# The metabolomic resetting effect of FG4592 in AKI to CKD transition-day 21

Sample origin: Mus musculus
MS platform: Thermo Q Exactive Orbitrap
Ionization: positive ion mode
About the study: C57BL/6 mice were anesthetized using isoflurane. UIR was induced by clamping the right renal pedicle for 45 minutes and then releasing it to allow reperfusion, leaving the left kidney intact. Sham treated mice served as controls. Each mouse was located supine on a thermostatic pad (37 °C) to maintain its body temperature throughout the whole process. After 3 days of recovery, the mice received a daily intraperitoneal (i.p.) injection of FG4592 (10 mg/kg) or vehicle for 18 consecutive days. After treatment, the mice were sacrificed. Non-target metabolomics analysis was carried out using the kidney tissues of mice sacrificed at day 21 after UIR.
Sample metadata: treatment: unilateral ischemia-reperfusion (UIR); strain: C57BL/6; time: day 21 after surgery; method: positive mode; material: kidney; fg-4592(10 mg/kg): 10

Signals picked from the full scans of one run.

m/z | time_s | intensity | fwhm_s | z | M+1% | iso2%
504.3 | 822 | 1.8e5 | 16 | - | - | -
298.3 | 824 | 1.1e6 | 15 | 1 | 18 | -
191.1 | 824 | 9.2e5 | 6 | - | - | -
209.2 | 824 | 4.1e5 | 11 | - | - | -
330.3 | 824 | 3.0e5 | 6 | - | - | -
125.1 | 824 | 2.7e5 | 54 | - | - | -
360.3 | 824 | 2.6e5 | 18 | - | - | -
191.2 | 824 | 1.8e5 | 17 | - | - | -
583.4 | 824 | 1.7e5 | 14 | - | - | -
169.1 | 824 | 1.6e5 | 33 | - | - | -
542.3 | 825 | 7.1e5 | 8 | - | - | -
131.1 | 825 | 4.3e5 | 9 | - | - | -
331.7 | 825 | 3.1e5 | 12 | - | - | -
180.1 | 825 | 2.2e5 | 8 | - | - | -
168.1 | 825 | 1.6e5 | 37 | - | - | -
153.1 | 825 | 1.5e5 | 17 | - | - | -
132.0 | 827 | 7.4e5 | 17 | - | - | -
342.3 | 827 | 5.1e5 | 8 | - | - | -
342.8 | 827 | 4.2e5 | 23 | - | - | -
187.1 | 827 | 3.0e5 | 21 | - | - | -
320.2 | 827 | 2.3e5 | 9 | - | - | -
138.1 | 827 | 2.2e5 | 30 | - | - | -
161.0 | 827 | 1.8e5 | 9 | - | - | -
181.1 | 827 | 1.7e5 | 17 | - | - | -
398.8 | 827 | 1.7e5 | 8 | - | - | -
132.1 | 828 | 2.0e6 | 11 | 1 | 11 | -
516.5 | 828 | 1.6e6 | 15 | - | - | -
207.0 | 828 | 1.4e6 | 75 | - | - | -
166.1 | 828 | 1.1e6 | 9 | - | - | -
88.1 | 828 | 9.4e5 | 27 | - | - | -
219.2 | 828 | 7.6e5 | 14 | - | - | -
774.6 | 828 | 6.9e5 | 20 | - | - | -
339.2 | 828 | 5.9e5 | 9 | - | - | -
109.5 | 828 | 5.8e5 | 23 | - | - | -
664.3 | 828 | 5.3e5 | 9 | - | - | -
738.5 | 828 | 4.0e5 | 27 | 1 | 32 | -
174.1 | 828 | 3.9e5 | 9 | - | - | -
414.4 | 828 | 2.9e5 | 8 | - | - | -
179.1 | 828 | 2.1e5 | 48 | - | - | -
695.5 | 828 | 2.1e5 | 21 | - | - | -
162.1 | 828 | 1.8e5 | 20 | - | - | -
113.5 | 828 | 1.6e5 | 11 | - | - | -
129.1 | 830 | 2.5e6 | 4 | 1 | 12 | -
404.4 | 830 | 2.0e6 | 4 | - | - | -
414.4 | 830 | 2.0e6 | 7 | 1 | 31 | -
110.0 | 830 | 1.1e6 | 9 | - | - | -
452.3 | 830 | 9.3e5 | 8 | - | - | -
494.3 | 830 | 7.7e5 | 9 | - | - | -
370.4 | 830 | 4.1e5 | 6 | - | - | -
760.6 | 830 | 4.1e5 | 27 | - | - | -
671.5 | 830 | 4.0e5 | 50 | - | - | -
158.2 | 830 | 3.7e5 | 20 | - | - | -
133.0 | 830 | 3.1e5 | 20 | - | - | -
309.3 | 830 | 2.5e5 | 9 | - | - | -
278.2 | 830 | 2.5e5 | 7 | - | - | -
117.1 | 830 | 2.0e5 | 21 | - | - | -
172.2 | 830 | 1.6e5 | 17 | - | - | -
693.4 | 830 | 1.6e5 | 15 | - | - | -
111.1 | 831 | 2.2e6 | 6 | 1 | 9 | -
432.2 | 831 | 1.5e6 | 4 | - | - | -
313.3 | 831 | 1.3e6 | 12 | 1 | 20 | -
199.2 | 831 | 1.1e6 | 9 | - | - | -
170.2 | 831 | 1.1e6 | 4 | - | - | -
354.3 | 831 | 9.4e5 | 6 | - | - | -
135.1 | 831 | 6.8e5 | 14 | - | - | -
186.2 | 831 | 5.0e5 | 7 | - | - | -
163.0 | 831 | 2.6e5 | 43 | - | - | -
170.1 | 831 | 1.9e5 | 18 | - | - | -
379.2 | 831 | 1.8e5 | 14 | - | - | -
599.5 | 831 | 1.8e5 | 39 | - | - | -
762.5 | 831 | 1.7e5 | 34 | - | - | -
351.8 | 831 | 1.5e5 | 15 | - | - | -
314.3 | 833 | 2.2e6 | 6 | - | - | -
104.1 | 833 | 2.1e6 | 15 | - | - | -
460.3 | 833 | 2.1e6 | 6 | 1 | 31 | -
156.1 | 833 | 6.8e5 | 11 | - | - | -
534.5 | 833 | 5.8e5 | 9 | - | - | -
772.5 | 833 | 5.0e5 | 37 | 1 | 28 | -
144.1 | 833 | 4.7e5 | 29 | - | - | -
374.4 | 833 | 4.5e5 | 6 | - | - | -
723.5 | 833 | 2.4e5 | 11 | - | - | -
163.1 | 833 | 1.8e5 | 33 | - | - | -
99.1 | 833 | 1.7e5 | 9 | - | - | -
762.6 | 833 | 1.7e5 | 15 | - | - | -
352.4 | 834 | 2.1e6 | 4 | 1 | 24 | 14
147.0 | 834 | 1.4e6 | 53 | - | - | -
198.2 | 834 | 8.7e5 | 4 | - | - | -
742.5 | 834 | 5.7e5 | 33 | 1 | 44 | -
151.1 | 834 | 4.9e5 | 12 | - | - | -
244.2 | 834 | 4.1e5 | 5 | - | - | -
852.6 | 834 | 3.5e5 | 27 | 1 | 58 | -
182.0 | 834 | 2.5e5 | 18 | - | - | -
302.3 | 834 | 2.4e5 | 9 | - | - | -
106.1 | 834 | 2.2e5 | 14 | - | - | -
154.1 | 834 | 2.0e5 | 20 | - | - | -
567.4 | 834 | 1.8e5 | 15 | - | - | -
822.6 | 834 | 1.7e5 | 29 | - | - | -
167.1 | 836 | 2.4e6 | 6 | - | - | -
270.3 | 836 | 1.6e6 | 8 | - | - | -
814.7 | 836 | 1.4e6 | 36 | 1 | 30 | -
